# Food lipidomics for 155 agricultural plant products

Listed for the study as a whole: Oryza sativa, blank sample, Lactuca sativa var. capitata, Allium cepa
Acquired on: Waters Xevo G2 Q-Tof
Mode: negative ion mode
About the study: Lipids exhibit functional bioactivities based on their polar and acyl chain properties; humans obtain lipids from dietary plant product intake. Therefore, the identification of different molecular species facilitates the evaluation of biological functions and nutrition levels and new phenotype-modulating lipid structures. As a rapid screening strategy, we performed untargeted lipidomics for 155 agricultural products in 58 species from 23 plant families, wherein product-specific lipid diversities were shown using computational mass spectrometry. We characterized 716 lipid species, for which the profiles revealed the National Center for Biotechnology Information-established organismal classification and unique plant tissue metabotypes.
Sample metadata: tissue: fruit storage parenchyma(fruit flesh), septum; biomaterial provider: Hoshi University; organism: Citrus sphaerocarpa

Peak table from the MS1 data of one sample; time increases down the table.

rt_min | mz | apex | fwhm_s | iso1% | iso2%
5.78 | 144.880 | 3.3e2 | 3 | - | -
5.78 | 942.730 | 2.5e2 | 4 | - | -
5.78 | 121.042 | 2.2e2 | 2 | - | -
5.78 | 860.616 | 1.4e2 | 3 | - | -
5.78 | 760.624 | 5.2e2 | 5 | - | -
5.78 | 423.426 | 3.0e2 | 3 | - | -
5.79 | 129.015 | 3.9e2 | 2 | - | -
5.79 | 968.653 | 3.6e2 | 2 | - | -
5.79 | 831.617 | 3.4e2 | 1 | - | -
5.79 | 838.642 | 1.8e2 | 2 | - | -
5.79 | 107.024 | 1.2e2 | 5 | - | -
5.80 | 173.006 | 5.0e2 | 2 | - | -
5.80 | 745.637 | 4.9e2 | 2 | - | -
5.80 | 115.006 | 1.9e2 | 2 | - | -
5.80 | 423.416 | 4.4e2 | 1 | - | -
5.80 | 874.662 | 3.9e2 | 2 | - | -
5.80 | 1002.755 | 2.6e2 | 2 | - | -
5.80 | 135.044 | 1.6e2 | 2 | - | -
5.81 | 673.484 | 5.0e2 | 4 | - | -
5.81 | 898.686 | 2.5e2 | 2 | - | -
5.81 | 882.633 | 2.4e2 | 3 | - | -
5.81 | 728.649 | 5.7e2 | 3 | - | -
5.81 | 886.646 | 4.3e2 | 5 | 56 | -
5.81 | 814.627 | 3.8e2 | 6 | - | -
5.81 | 693.448 | 2.8e2 | 3 | - | -
5.81 | 725.655 | 2.2e2 | 1 | - | -
5.82 | 192.023 | 3.2e2 | 6 | - | -
5.82 | 734.459 | 1.1e2 | 2 | - | -
5.82 | 850.630 | 4.8e2 | 2 | - | -
5.82 | 192.026 | 4.5e2 | 2 | - | -
5.82 | 144.885 | 2.3e2 | 3 | - | -
5.82 | 139.009 | 1.2e2 | 2 | - | -
5.83 | 173.010 | 2.6e2 | 3 | - | -
5.83 | 547.476 | 2.5e2 | 3 | - | -
5.83 | 130.042 | 1.4e2 | 4 | - | -
5.83 | 868.628 | 4.1e2 | 2 | - | -
5.83 | 324.707 | 1.2e2 | 3 | - | -
5.84 | 669.450 | 5.7e2 | 5 | 56 | -
5.84 | 872.647 | 3.4e2 | 2 | - | -
5.84 | 838.631 | 2.1e2 | 2 | - | -
5.84 | 115.921 | 1.1e2 | 2 | - | -
5.84 | 693.466 | 4.6e2 | 1 | - | -
5.84 | 138.025 | 1.8e2 | 2 | - | -
5.84 | 106.042 | 1.3e2 | 4 | - | -
5.84 | 848.620 | 6.0e2 | 4 | 76 | -
5.84 | 134.035 | 1.8e2 | 4 | - | -
5.84 | 1080.761 | 1.2e2 | 2 | - | -
5.85 | 320.717 | 4.6e2 | 2 | - | -
5.85 | 318.721 | 1.6e2 | 1 | - | -
5.85 | 159.977 | 2.7e2 | 4 | - | -
5.85 | 698.630 | 2.1e2 | 4 | - | -
5.85 | 102.930 | 1.1e2 | 2 | - | -
5.86 | 888.737 | 2.6e2 | 2 | - | -
5.86 | 285.942 | 2.3e2 | 2 | - | -
5.86 | 698.479 | 3.6e2 | 2 | - | -
5.86 | 896.669 | 2.2e2 | 3 | - | -
5.86 | 826.564 | 1.4e2 | 3 | - | -
5.87 | 896.651 | 4.0e2 | 2 | - | -
5.87 | 696.461 | 3.9e2 | 2 | - | -
5.87 | 144.882 | 3.6e2 | 2 | - | -
5.87 | 850.628 | 3.2e2 | 3 | - | -
5.87 | 300.200 | 1.5e2 | 2 | - | -
5.87 | 885.645 | 2.7e2 | 2 | - | -
5.87 | 824.636 | 2.6e2 | 2 | 56 | -
5.87 | 840.632 | 2.1e2 | 3 | - | -
5.87 | 766.664 | 1.9e2 | 4 | - | -
5.87 | 816.662 | 1.3e2 | 3 | - | -
5.87 | 780.616 | 4.4e2 | 2 | - | -
5.87 | 192.023 | 3.8e2 | 4 | - | -
5.88 | 322.720 | 2.9e2 | 2 | - | -
5.88 | 157.930 | 2.4e2 | 2 | - | -
5.88 | 952.699 | 4.2e2 | 1 | - | -
5.88 | 919.730 | 3.0e2 | 2 | - | -
5.88 | 546.458 | 2.6e2 | 1 | - | -
5.88 | 1015.697 | 1.4e2 | 2 | - | -
5.89 | 730.651 | 5.4e2 | 2 | - | -
5.89 | 142.883 | 2.7e2 | 2 | - | -
5.89 | 121.039 | 2.4e2 | 2 | - | -
5.89 | 699.504 | 2.3e2 | 1 | - | -
5.89 | 721.608 | 4.0e2 | 2 | - | -
5.89 | 926.719 | 3.9e2 | 2 | - | -
5.89 | 838.647 | 2.7e2 | 2 | - | -
5.89 | 485.277 | 1.0e2 | 3 | - | -
5.89 | 844.630 | 5.2e2 | 4 | - | -
5.89 | 1014.696 | 2.7e2 | 2 | - | -
5.90 | 939.745 | 1.7e2 | 2 | - | -
5.90 | 122.037 | 1.6e2 | 2 | - | -
5.90 | 918.715 | 5.8e2 | 4 | - | -
5.90 | 927.718 | 2.0e2 | 2 | - | -
5.90 | 130.041 | 1.5e2 | 2 | - | -
5.91 | 754.662 | 2.4e2 | 5 | - | -
5.91 | 926.696 | 5.5e2 | 4 | - | -
5.91 | 870.653 | 4.7e2 | 2 | - | -
5.91 | 894.667 | 3.5e2 | 3 | - | -
5.91 | 772.665 | 3.1e2 | 3 | - | -
5.91 | 886.644 | 1.8e2 | 4 | - | -
5.91 | 146.033 | 1.8e2 | 2 | - | -
5.91 | 159.975 | 1.8e2 | 3 | - | -
5.91 | 1046.728 | 1.6e2 | 2 | - | -
5.92 | 696.464 | 5.1e2 | 2 | - | -
